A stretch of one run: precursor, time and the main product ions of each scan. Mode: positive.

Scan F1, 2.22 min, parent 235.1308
66.098 (6), 182.875 (7), 193.930 (11), 235.131 (100)

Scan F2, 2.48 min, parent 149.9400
58.906 (43), 90.903 (99), 93.070 (44), 105.034 (100), 110.084 (53), 121.029 (84)

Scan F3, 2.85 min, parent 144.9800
55.664 (3), 61.645 (3), 62.929 (18), 63.352 (2), 75.309 (3), 87.474 (2), 103.956 (18), 121.966 (100), 124.499 (3)

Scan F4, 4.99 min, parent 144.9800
52.812 (4), 62.930 (24), 68.282 (4), 81.772 (4), 84.303 (4), 98.757 (5), 101.291 (4), 101.602 (4), 103.956 (18), 116.700 (5), 121.966 (100)

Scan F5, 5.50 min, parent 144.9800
62.929 (21), 71.921 (2), 103.956 (14), 121.966 (100)

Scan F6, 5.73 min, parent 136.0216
135.057 (2), 135.067 (13), 135.091 (19), 136.022 (100), 136.051 (4), 136.062 (10), 136.076 (25), 136.087 (16), 136.112 (4)

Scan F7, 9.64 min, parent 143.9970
84.960 (100), 97.008 (5), 102.970 (20), 120.023 (8), 120.965 (4), 120.981 (8), 121.967 (7), 122.020 (41), 141.814 (3)

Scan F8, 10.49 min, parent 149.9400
50.988 (18), 51.039 (16), 54.011 (21), 90.904 (35), 92.094 (20), 105.033 (50), 110.084 (22), 121.029 (100), 128.956 (22), 142.846 (23), 149.941 (35)

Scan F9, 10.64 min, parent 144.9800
62.930 (19), 103.956 (16), 120.965 (1), 121.966 (100), 144.982 (3)

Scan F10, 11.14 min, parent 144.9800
51.481 (3), 62.930 (20), 64.642 (3), 64.737 (4), 67.275 (4), 103.956 (17), 121.966 (100)

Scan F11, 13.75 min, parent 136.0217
54.034 (2), 73.015 (1), 109.076 (3), 136.022 (100)

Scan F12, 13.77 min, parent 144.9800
62.930 (19), 103.956 (15), 121.966 (100), 144.982 (3)

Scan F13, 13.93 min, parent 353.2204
58.047 (6), 89.082 (8), 90.007 (8), 109.964 (8), 124.087 (28), 148.086 (14), 230.140 (100), 303.850 (8)

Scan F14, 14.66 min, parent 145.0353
62.929 (4), 78.997 (1), 84.960 (12), 97.008 (9), 102.970 (2), 103.956 (4), 104.009 (3), 121.966 (30), 122.019 (100), 140.030 (3)

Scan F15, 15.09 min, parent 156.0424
55.006 (5), 72.937 (71), 74.097 (11), 74.938 (6), 80.058 (5), 90.948 (22), 104.039 (4), 113.964 (100), 114.948 (9), 114.966 (7), 131.974 (50), 132.959 (18), 142.967 (9), 150.968 (5), 156.042 (90)

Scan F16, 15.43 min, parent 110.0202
55.935 (2), 61.905 (2), 67.055 (2), 69.934 (5), 72.937 (35), 77.999 (4), 87.004 (100), 88.005 (3), 90.948 (16), 96.009 (14), 99.949 (3), 105.002 (2)

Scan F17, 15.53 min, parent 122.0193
55.935 (2), 62.929 (5), 71.930 (2), 72.937 (46), 78.997 (3), 80.945 (3), 87.966 (1), 90.948 (15), 93.083 (1), 97.008 (24), 99.003 (4), 104.009 (1), 108.959 (2), 113.964 (6), 116.966 (10), 120.024 (1), 122.019 (100)

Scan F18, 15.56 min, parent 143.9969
84.960 (100), 97.008 (4), 102.948 (4), 102.970 (26), 120.024 (7), 120.981 (7), 121.966 (15), 122.019 (53)

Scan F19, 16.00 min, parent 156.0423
72.937 (83), 73.924 (4), 73.938 (6), 74.097 (20), 90.948 (28), 113.964 (100), 114.966 (9), 115.964 (10), 116.994 (5), 117.027 (5), 131.974 (33), 132.959 (8), 142.967 (6), 150.003 (5), 156.042 (86)

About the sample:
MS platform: Q Exactive
Method: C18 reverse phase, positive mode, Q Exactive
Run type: blank
Data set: ONR Primary - Stool
Tags: GNPS, stool, sleep, metabolomics
Accession: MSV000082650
